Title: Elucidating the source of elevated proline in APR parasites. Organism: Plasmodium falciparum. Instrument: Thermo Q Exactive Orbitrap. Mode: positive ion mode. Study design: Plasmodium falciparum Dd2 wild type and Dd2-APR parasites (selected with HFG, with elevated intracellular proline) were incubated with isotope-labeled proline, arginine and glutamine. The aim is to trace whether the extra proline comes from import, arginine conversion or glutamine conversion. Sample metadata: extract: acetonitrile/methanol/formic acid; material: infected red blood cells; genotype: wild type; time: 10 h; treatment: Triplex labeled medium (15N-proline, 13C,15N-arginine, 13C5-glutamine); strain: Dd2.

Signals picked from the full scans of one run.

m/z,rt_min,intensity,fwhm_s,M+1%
221.083,9.22,3.3e5,5,9
159.109,9.22,1.6e5,4,-
179.123,9.22,2.1e5,5,-
112.087,9.22,1.2e5,7,-
89.060,9.23,1.5e5,89,-
177.143,9.23,2.0e5,1,-
124.087,9.24,4.7e5,8,-
148.043,9.24,1.4e5,4,-
198.176,9.24,1.1e5,10,-
123.055,9.24,3.5e5,5,-
214.058,9.24,1.1e5,2,-
214.006,9.25,1.3e5,2,-
214.124,9.25,1.2e5,5,-
214.101,9.26,1.3e5,7,-
142.948,9.26,4.7e5,6,-
100.049,9.28,1.4e5,1,-
215.089,9.28,1.2e5,21,-
111.055,9.30,1.1e5,12,-
200.041,9.31,1.9e5,7,-
214.009,9.31,1.4e5,1,-
177.182,9.32,1.2e5,2,-
117.087,9.32,6.4e5,2,-
233.161,9.32,1.9e5,7,-
157.080,9.33,6.1e5,7,-
115.087,9.33,2.0e5,5,-
142.948,9.34,5.2e5,6,-
133.097,9.34,4.6e5,5,14
117.074,9.34,3.1e5,5,9
71.062,9.34,1.5e5,4,-
100.049,9.34,1.4e5,2,-
214.007,9.34,1.4e5,2,-
179.062,9.35,3.0e5,5,-
100.087,9.35,1.2e5,3,-
123.055,9.36,3.6e5,20,-
100.065,9.36,1.2e5,5,-
214.008,9.37,1.4e5,3,-
86.096,9.37,1.4e5,4,-
118.086,9.38,3.1e5,3,9
214.171,9.38,1.5e5,5,-
117.087,9.39,3.1e5,6,-
